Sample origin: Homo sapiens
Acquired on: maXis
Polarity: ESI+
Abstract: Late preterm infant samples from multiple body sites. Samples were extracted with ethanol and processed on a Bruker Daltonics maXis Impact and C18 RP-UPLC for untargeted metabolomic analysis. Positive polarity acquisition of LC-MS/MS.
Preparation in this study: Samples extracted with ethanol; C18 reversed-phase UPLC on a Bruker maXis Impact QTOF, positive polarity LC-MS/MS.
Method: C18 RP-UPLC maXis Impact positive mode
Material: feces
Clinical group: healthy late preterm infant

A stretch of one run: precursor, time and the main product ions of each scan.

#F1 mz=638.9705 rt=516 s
Mz = [117.0930,157.1063,175.1367,233.1778,305.1646,313.2039,325.2065,337.1072,389.2602,447.3016,505.3430,563.3828,564.3859,621.4288];
abundance = [519,837,999,625,672,442,748,613,973,471,586,398,398,813];

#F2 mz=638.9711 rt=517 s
Mz = [99.0832,117.0926,157.1242,175.1363,186.1299,215.1493,233.1767,305.1640,325.2074,337.1105,389.2588,447.2979,505.3464,637.4329];
abundance = [363,999,299,973,312,272,405,350,503,764,534,711,517,259];

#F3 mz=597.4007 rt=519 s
Mz = [81.0759,87.0467,149.1382,161.1355,261.1365,337.1089,338.1153,594.3911,595.4308,597.4026];
abundance = [66,83,63,74,434,81,62,83,206,999];

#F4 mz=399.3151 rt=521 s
Mz = [67.0565,109.1027,399.3135];
abundance = [45,365,999];

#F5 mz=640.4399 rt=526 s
Mz = [115.0763,305.1630,325.2021,337.1081,338.1206,637.4244,637.5027,638.4420,638.5179,638.9283,640.4409];
abundance = [97,94,174,106,41,77,67,70,55,59,999];

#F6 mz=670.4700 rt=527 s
Mz = [117.0915,157.1071,175.1346,233.1786,337.1088,365.1399,389.2575,447.3025,505.3382,563.3877,621.4305,667.4735,667.5259,670.4689];
abundance = [31,15,23,13,15,18,15,20,25,18,23,26,71,999];

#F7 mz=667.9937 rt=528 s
Mz = [99.0839,117.0926,175.1360,186.1256,233.1812,313.2031,337.1083,365.1408,389.2574,447.2996,505.3433,563.3880,621.4280,665.5045];
abundance = [338,951,804,522,397,304,409,264,359,350,546,405,321,999];

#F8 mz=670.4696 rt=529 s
Mz = [99.0822,117.0927,175.1343,186.1262,233.1812,337.1083,389.2603,447.2989,505.3411,621.4279,667.5187,668.4811,668.5184,670.4690];
abundance = [15,23,12,13,11,17,20,17,19,16,19,12,13,999];

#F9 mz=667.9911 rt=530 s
Mz = [115.0754,117.0935,157.1072,175.1360,233.1778,313.2012,325.2072,331.2123,337.1081,389.2578,447.3028,505.3425,563.3891,665.5043];
abundance = [263,999,481,505,318,316,253,439,312,564,746,445,318,752];

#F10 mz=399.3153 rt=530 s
Mz = [397.3383,399.3141];
abundance = [142,999];

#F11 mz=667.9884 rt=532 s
Mz = [115.0764,117.0928,157.1059,175.1348,233.1793,331.2138,337.1090,389.2575,447.3021,505.3440,563.3900,621.4252,664.4724,665.5114];
abundance = [372,517,319,836,627,325,486,610,718,477,549,450,310,999];

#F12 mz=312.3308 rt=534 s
Mz = [88.0791,105.0350,149.0619,150.0646,310.3133,312.3313];
abundance = [69,326,999,73,38,598];

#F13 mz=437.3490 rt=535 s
Mz = [95.0890,109.1041,133.1042,135.1171,149.0985,173.1338,187.1485,189.1688,191.1854,213.1302,235.1726,287.2421,419.3385,437.3484];
abundance = [17,9,10,11,12,15,13,16,13,13,14,29,26,999];

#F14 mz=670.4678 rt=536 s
Mz = [115.0781,117.0913,143.1083,233.0381,337.1062,365.1364,459.3214,460.3416,503.3277,505.3340,667.4842,668.5219,670.4670];
abundance = [53,25,26,23,67,40,27,27,25,32,50,58,999];

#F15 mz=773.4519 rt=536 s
Mz = [184.0742,337.1099,338.1128,459.3311,460.3356,461.3327];
abundance = [56,295,88,999,282,64];

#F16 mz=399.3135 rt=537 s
Mz = [109.1025,291.2744,397.3065,399.3144];
abundance = [63,67,47,999];

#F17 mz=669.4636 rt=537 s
Mz = [115.0758,143.1097,179.0020,197.0125,215.0231,337.1127,365.1437,666.4385,666.5153,667.0941,667.4006,667.4669,667.5209,669.4611];
abundance = [60,97,30,31,57,63,33,31,50,54,33,47,76,999];

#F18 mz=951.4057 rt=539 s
Mz = [133.0879,147.0490,177.1176,337.1100,359.0346,360.0313,361.0359,429.0996,430.0949,431.0929,432.0934,947.4573,948.4467,951.4066];
abundance = [26,18,15,33,33,32,21,50,60,91,23,20,17,999];

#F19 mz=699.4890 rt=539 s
Mz = [117.0922,175.1366,233.1763,313.1980,337.1094,349.1884,389.2590,447.3029,505.3395,563.3843,679.4734,696.4570,697.4908,699.4896];
abundance = [33,25,21,16,28,26,22,18,16,28,18,18,26,999];

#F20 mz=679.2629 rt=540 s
Mz = [117.0927,337.1094,338.1135,365.1410,366.1446,367.1467];
abundance = [32,470,109,999,209,33];

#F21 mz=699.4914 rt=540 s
Mz = [117.0927,157.1038,175.1355,186.1259,233.1773,313.2021,337.1083,389.2546,447.2982,505.3416,563.3821,621.4300,679.4739,699.4889];
abundance = [21,15,22,15,12,12,18,27,30,23,19,12,16,999];

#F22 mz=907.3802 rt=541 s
Mz = [133.0872,147.0475,191.0742,337.1124,357.0729,359.0244,360.0357,361.0316,362.0305,429.0954,430.0953,431.0919,432.0971,907.3796];
abundance = [15,51,15,41,20,27,28,28,15,34,49,58,22,999];

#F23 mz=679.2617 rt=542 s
Mz = [108.0881,117.0924,175.1358,337.1097,338.1125,365.1412,366.1448];
abundance = [40,52,32,520,112,999,251];

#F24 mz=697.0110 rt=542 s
Mz = [117.0923,157.1057,157.1219,175.1354,186.1267,233.1778,313.2025,389.2557,390.2545,447.2995,505.3431,563.3832,621.4236,679.4748];
abundance = [999,302,226,464,380,393,273,667,223,578,537,520,395,294];

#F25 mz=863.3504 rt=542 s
Mz = [145.0703,147.0495,149.0468,191.0741,337.1076,359.0347,360.0354,361.0289,362.0333,429.0927,430.0978,431.0928,432.0892,863.3502];
abundance = [16,78,18,21,23,31,30,37,16,15,46,75,18,999];

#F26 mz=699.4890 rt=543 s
Mz = [117.0930,175.1344,186.1256,233.1780,313.2029,331.2151,389.2532,447.3005,505.3398,506.3448,563.3838,621.4280,679.4662,699.4883];
abundance = [32,17,12,12,17,12,24,27,22,10,18,23,16,999];

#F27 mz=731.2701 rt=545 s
Mz = [145.0705,184.0765,337.1079,361.0348,431.0932,432.0898,699.4940,728.5184,729.0052,729.4633,729.5284,731.2703];
abundance = [10,5,12,6,10,8,6,8,7,8,10,999];

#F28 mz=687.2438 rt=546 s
Mz = [115.0770,117.0928,175.1351,233.1756,313.2053,337.1061,387.2411,389.2547,447.3004,505.3448,563.3807,619.4109,679.4703,687.2430];
abundance = [96,26,30,17,20,18,31,24,31,29,19,17,21,999];

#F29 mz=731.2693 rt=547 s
Mz = [337.1112,339.2953,431.0859,728.4521,728.5101,729.0104,729.5157,731.2703];
abundance = [42,16,15,24,141,118,107,999];

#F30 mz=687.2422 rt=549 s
Mz = [99.0816,115.0772,156.0974,173.1200,175.1380,337.1105,387.2377,389.2595,445.2869,447.2927,684.4682,684.9676,685.4933,687.2429];
abundance = [70,440,71,92,76,113,134,112,128,73,452,484,111,999];

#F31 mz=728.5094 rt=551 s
Mz = [117.0933,157.1058,175.1357,233.1753,331.2123,337.1066,389.2561,447.2996,505.3472,563.3858,621.4310,724.9816,725.4876,728.5094];
abundance = [33,36,26,21,14,17,38,20,18,27,17,17,17,999];

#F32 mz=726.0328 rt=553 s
Mz = [115.0759,117.0920,157.1076,175.1345,186.1254,233.1780,331.2108,389.2532,447.3000,505.3409,563.3864,621.4305,679.4666,680.4695];
abundance = [321,748,330,999,685,619,335,667,922,694,619,430,466,320];

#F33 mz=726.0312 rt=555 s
Mz = [115.0764,117.0919,157.1066,157.1219,175.1339,186.1263,233.1774,337.1100,389.2574,447.2973,505.3405,563.3830,621.4240,679.4702];
abundance = [379,999,534,389,572,708,475,360,881,743,816,647,509,445];

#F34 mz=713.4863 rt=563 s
Mz = [87.0454,115.0760,117.0912,200.1236,337.1092,399.2380,505.3371,563.3801,679.4758,690.4830,690.9912,691.4885,710.9769,713.4840];
abundance = [62,44,35,45,109,26,23,32,22,44,27,27,22,999];

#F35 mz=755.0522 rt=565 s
Mz = [99.0830,117.0930,157.1046,157.1238,175.1351,186.1270,389.2584,447.2948,448.2968,505.3412,563.3828,621.4308,679.4772,737.5118];
abundance = [309,999,514,373,603,304,739,751,288,651,739,689,432,395];

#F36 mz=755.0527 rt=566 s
Mz = [117.0921,157.1041,175.1350,186.1263,233.1772,331.2124,337.1086,389.2553,447.2996,505.3391,563.3817,621.4252,679.4656,737.5142];
abundance = [913,563,774,490,466,439,395,949,999,912,863,675,687,532];

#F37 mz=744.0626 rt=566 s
Mz = [117.0927,157.1055,157.1241,175.1352,186.1276,233.1755,331.2147,389.2564,447.2975,505.3400,563.3834,621.4250,679.4695,737.5115];
abundance = [999,439,433,780,350,486,351,843,745,800,486,483,592,409];

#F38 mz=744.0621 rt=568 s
Mz = [115.0764,117.0926,157.1219,175.1342,233.1769,313.2007,331.2126,389.2546,447.2973,505.3392,563.3807,621.4254,679.4671,737.5161];
abundance = [581,896,312,595,499,384,338,752,999,811,656,544,569,350];

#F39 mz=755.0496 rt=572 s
Mz = [115.0777,157.1056,175.1331,337.1070,365.1356,387.2377,389.2576,445.2828,447.2989,505.3412,563.3793,679.4731,751.5281,752.5240];
abundance = [999,321,360,795,324,394,551,352,505,332,372,480,542,375];

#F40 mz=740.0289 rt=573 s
Mz = [87.0470,114.8648,157.1230,175.1326,184.0761,337.1096,365.1390,417.2562,475.2913,679.4625,720.0049,736.4977,737.5099,738.5158];
abundance = [527,353,403,358,586,999,353,403,449,367,664,376,912,559];

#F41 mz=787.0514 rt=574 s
Mz = [117.0928,157.1049,184.0749,186.1253,233.1788,337.1091,389.2552,447.2981,505.3405,563.3845,621.4313,679.4799,785.5350,787.0538];
abundance = [62,34,95,37,40,49,43,42,46,35,49,32,34,999];

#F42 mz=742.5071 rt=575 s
Mz = [87.0457,99.0838,117.0910,157.1243,175.1323,184.0777,337.1055,447.2973,563.3827,621.4241,679.4646,719.5018,720.0110,742.5056];
abundance = [53,21,49,29,25,30,75,24,28,24,25,40,34,999];

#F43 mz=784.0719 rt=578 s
Mz = [117.0925,157.1042,157.1244,175.1350,186.1259,233.1779,389.2570,447.2966,505.3403,563.3839,621.4261,622.4284,679.4675,737.5123];
abundance = [999,406,396,600,517,420,519,747,849,619,623,328,661,346];

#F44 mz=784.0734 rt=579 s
Mz = [115.0762,117.0922,157.1064,175.1348,186.1264,233.1769,331.2151,389.2540,447.2961,505.3412,563.3845,621.4271,679.4650,737.5125];
abundance = [372,537,384,729,486,395,303,698,885,999,809,674,541,486];

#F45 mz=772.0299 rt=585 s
Mz = [87.0458,115.0771,117.0921,157.1222,173.1161,175.1338,337.1089,447.3029,505.3337,621.4261,679.4713,737.5140,770.5256,772.0250];
abundance = [67,49,165,52,43,94,53,86,42,67,48,53,59,999];

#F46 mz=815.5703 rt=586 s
Mz = [99.0833,117.0942,157.1017,175.1343,186.1259,337.1075,338.1167,389.2574,447.2976,505.3461,563.3825,621.4243,679.4648,815.5698];
abundance = [25,24,27,46,33,76,26,32,30,36,39,33,25,999];

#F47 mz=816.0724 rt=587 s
Mz = [117.0917,157.1228,175.1341,186.1244,337.1087,389.2563,447.3008,505.3331,563.3843,621.4283,679.4730,737.5135,814.5642,816.0754];
abundance = [42,28,32,30,43,40,52,39,41,31,44,32,33,999];

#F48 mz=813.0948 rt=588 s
Mz = [117.0923,175.1328,186.1254,233.1760,244.1681,337.1017,389.2575,447.2920,505.3444,563.3813,621.4311,679.4652,737.5102,795.5522];
abundance = [808,519,613,636,464,560,883,999,991,615,583,893,601,545];

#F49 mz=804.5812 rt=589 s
Mz = [115.0753,117.0926,157.1229,175.1342,233.1767,313.1997,389.2550,447.2980,505.3376,563.3813,621.4229,622.4335,679.4671,737.5049];
abundance = [321,999,306,730,425,270,667,822,819,691,615,288,414,426];

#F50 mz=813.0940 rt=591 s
Mz = [117.0921,157.1048,157.1235,175.1350,186.1262,215.1471,389.2551,447.2967,505.3403,563.3817,621.4230,679.4687,737.5061,795.5540];
abundance = [999,433,358,493,653,338,516,670,735,764,778,633,487,470];

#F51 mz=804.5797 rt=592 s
Mz = [115.0762,117.0915,157.1057,157.1232,175.1335,186.1255,233.1756,389.2548,447.2947,505.3387,563.3792,621.4244,679.4692,737.5100];
abundance = [510,999,407,379,829,514,482,930,926,781,658,626,705,499];

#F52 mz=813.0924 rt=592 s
Mz = [115.0765,117.0916,157.1057,175.1342,186.1250,233.1764,389.2536,447.2970,505.3390,563.3800,621.4242,679.4703,737.5069,795.5507];
abundance = [394,814,422,647,521,526,512,999,992,753,766,639,456,353];

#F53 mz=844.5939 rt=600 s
Mz = [117.0925,157.1238,186.1274,337.1019,389.2540,447.2932,505.3389,563.3818,621.4206,622.4241,679.4645,680.4795,737.5029,844.5923];
abundance = [44,28,46,41,52,59,35,64,42,30,67,30,38,999];

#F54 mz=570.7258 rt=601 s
Mz = [89.0623,154.0596,174.0683,175.0683,203.0952,247.0528,249.0656,261.1342,337.1141,389.2577,423.1930,481.2378,563.3840,570.7263];
abundance = [89,74,90,74,162,84,164,87,128,70,77,70,109,999];

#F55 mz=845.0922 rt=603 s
Mz = [117.0907,175.1342,186.1268,337.1084,389.2543,447.2967,505.3411,563.3788,621.4255,679.4692,737.5095,795.5461,843.5866,845.0931];
abundance = [38,46,37,32,61,42,47,55,67,51,43,35,160,999];

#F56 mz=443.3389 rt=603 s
Mz = [179.0692,259.0397,315.0989,333.1105,389.1696,441.3244,443.3371];
abundance = [19,29,25,28,28,37,999];

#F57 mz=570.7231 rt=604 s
Mz = [89.0609,155.0787,174.0740,232.1144,247.0469,249.0647,305.0937,331.2097,337.1083,365.1561,389.2564,423.1933,563.3780,570.7233];
abundance = [42,63,114,108,44,90,43,61,54,41,63,44,46,999];

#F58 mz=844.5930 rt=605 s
Mz = [115.0759,117.0919,157.1043,175.1344,186.1248,389.2545,447.2979,505.3414,563.3807,621.4257,679.4632,737.4987,795.5601,844.5927];
abundance = [29,54,35,42,45,39,49,57,52,49,54,36,29,999];

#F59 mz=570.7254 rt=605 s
Mz = [155.0809,174.0753,203.0970,232.1167,247.0486,249.0641,337.1100,365.1496,389.2590,423.1950,447.2967,505.3363,539.2737,570.7250];
abundance = [58,71,49,57,51,84,45,48,40,54,54,55,69,999];

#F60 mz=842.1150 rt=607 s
Mz = [115.0758,117.0899,175.1360,186.1246,233.1746,337.1077,389.2552,445.2791,447.2958,505.3355,563.3827,621.4235,679.4600,795.5544];
abundance = [395,491,614,732,378,999,665,304,670,822,564,619,721,447];
